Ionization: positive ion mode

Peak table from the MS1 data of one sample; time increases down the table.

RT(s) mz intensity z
828 337.276 1.6e1 -
829 113.961 2.0e1 -
829 746.560 1.6e1 -
829 399.299 1.1e1 -
829 140.993 4.5e1 -
829 473.343 1.7e1 -
830 182.962 2.8e1 -
830 482.381 1.3e1 -
830 795.549 1.2e1 -
830 604.556 9.1e0 -
831 117.958 1.7e1 -
831 101.008 1.5e1 -
831 137.967 1.3e1 -
831 336.323 1.1e1 -
831 363.315 1.3e1 -
831 114.015 1.0e1 -
832 429.313 2.6e1 -
832 478.439 7.1e0 -
832 408.360 2.7e1 -
832 100.010 2.5e1 -
832 338.345 1.0e1 -
833 182.962 3.1e1 -
833 364.341 1.5e1 -
833 101.505 1.5e1 -
833 145.956 2.6e1 -
834 141.958 3.5e1 -
834 140.996 4.3e1 -
835 245.884 2.6e1 -
835 422.380 1.3e1 -
836 243.885 5.2e1 -
836 114.011 1.3e1 -
836 380.349 9.1e0 -
836 101.068 2.0e1 -
837 184.986 6.2e1 -
837 476.406 9.1e0 -
838 182.967 3.4e1 -
838 113.966 1.9e1 -
838 101.508 1.4e1 -
838 466.422 1.2e1 -
839 165.991 2.2e1 -
839 142.989 2.1e1 -
839 454.417 7.4e0 -
840 113.015 4.7e1 -
840 186.979 3.2e1 -
840 614.496 1.7e1 -
840 496.453 1.0e1 -
840 112.519 4.0e1 -
841 145.954 2.4e1 -
841 834.623 2.2e1 -
841 256.908 1.9e1 -
841 117.961 1.7e1 -
842 245.884 2.4e1 -
842 552.562 8.1e0 -
843 291.897 8.1e0 -
843 165.985 2.2e1 -
843 791.568 1.2e1 -
844 223.993 2.0e1 -
844 570.467 1.8e1 -
844 575.390 1.0e1 -
844 452.393 1.2e1 -
844 564.531 8.8e0 -
844 114.018 7.6e0 -
845 163.989 9.1e0 -
845 115.964 3.3e1 -
845 263.244 1.3e1 -
846 110.016 1.9e1 -
846 443.337 1.5e1 -
846 112.963 9.8e0 -
847 145.957 2.9e1 -
847 142.993 1.9e1 -
847 244.878 8.1e0 -
847 101.071 2.9e1 -
847 158.959 1.6e1 -
847 774.575 8.1e0 -
848 352.321 3.7e1 1
848 377.331 9.1e0 -
848 243.887 5.9e1 -
848 113.967 1.5e1 -
849 624.637 8.1e0 -
849 101.967 8.1e0 -
849 102.124 1.1e1 -
850 114.015 1.5e1 -
850 752.532 1.0e1 -
850 707.472 1.0e1 -
850 378.370 8.1e0 -
850 101.009 2.2e1 -
850 646.638 1.0e1 -
850 751.515 7.4e0 -
851 110.020 2.6e1 -
851 702.529 1.8e1 -
851 141.956 3.0e1 -
851 526.427 1.3e1 -
851 468.453 1.0e1 -
852 165.993 1.5e1 -
852 245.878 2.6e1 -
852 550.537 1.3e1 -
853 590.555 1.1e1 -
853 186.977 2.9e1 -
853 490.452 1.2e1 -
853 524.517 1.1e1 -
853 137.969 9.1e0 -
854 100.010 2.3e1 -
854 110.019 1.9e1 -
854 606.590 1.2e1 -
854 408.362 1.0e1 -
854 163.986 8.1e0 -
854 354.927 7.1e0 -
854 140.994 4.8e1 -
854 113.966 1.5e1 -
855 357.254 9.1e0 -
855 114.014 8.8e0 -
855 636.637 1.1e1 -
856 506.464 9.1e0 -
856 125.972 8.6e0 -
856 145.959 2.6e1 -
856 100.013 1.5e1 -
856 746.551 9.1e0 -
857 284.906 2.4e1 -
857 512.422 8.1e0 -
857 144.985 1.6e1 -
857 582.593 7.1e0 -
858 256.921 1.5e1 -
858 576.551 1.1e1 -
858 241.886 2.0e1 -
858 263.239 1.7e1 -
858 564.538 1.2e1 -
858 594.589 1.1e1 -
858 550.522 1.1e1 -
858 490.433 1.0e1 -
858 630.589 8.1e0 -
859 182.964 4.1e1 -
859 223.987 2.3e1 1
859 516.447 9.1e0 -
859 147.946 9.1e0 -
859 632.606 8.1e0 -
860 588.559 1.1e1 -
860 128.952 9.1e0 -
860 479.447 7.1e0 -
861 243.884 6.1e1 -
861 378.356 1.3e1 -
861 608.607 1.0e1 -
861 140.995 4.9e1 -
861 620.613 1.1e1 -
862 101.012 1.2e1 -
863 100.010 2.3e1 -
863 167.996 7.1e0 -
863 466.420 2.7e1 -
863 648.656 9.1e0 -
863 927.233 9.1e0 -
864 186.981 3.5e1 -
864 145.953 2.6e1 -
864 113.967 1.9e1 -
864 552.542 1.6e1 -
864 313.910 1.0e1 -
864 102.087 8.1e0 -
865 438.376 1.5e1 -
865 660.670 1.3e1 -
865 142.991 2.3e1 -
865 632.620 1.5e1 -
865 156.989 1.4e1 -
865 101.966 8.1e0 -
866 182.964 3.3e1 -
866 422.375 2.2e1 -
866 436.355 9.1e0 -
866 630.604 7.5e0 -
866 494.462 1.3e1 -
866 160.982 8.1e0 -
866 746.547 8.0e0 -
867 588.549 1.1e1 -
868 422.384 1.9e1 -
868 594.588 1.8e1 -
868 117.967 1.2e1 -
868 128.949 8.1e0 -
868 664.652 1.6e1 -
868 498.488 1.2e1 -
869 165.987 1.7e1 -
869 101.009 1.2e1 -
869 590.580 1.0e1 -
870 526.428 1.3e1 -
870 125.975 9.1e0 -
870 368.194 8.5e0 -
870 165.992 2.0e1 -
870 182.194 1.5e1 -
870 380.338 1.1e1 -
870 506.472 1.1e1 -
871 577.561 8.1e0 -
871 186.983 3.4e1 -
871 145.958 2.8e1 -
871 554.565 1.7e1 -
871 591.567 1.3e1 -
871 476.413 7.1e0 -
872 101.508 1.9e1 -
872 137.962 8.1e0 -
872 144.982 2.1e1 -
872 454.434 1.7e1 -
872 605.577 8.1e0 -
872 391.806 8.1e0 -
873 245.882 3.0e1 -
873 145.961 2.4e1 -
873 594.583 1.9e1 -
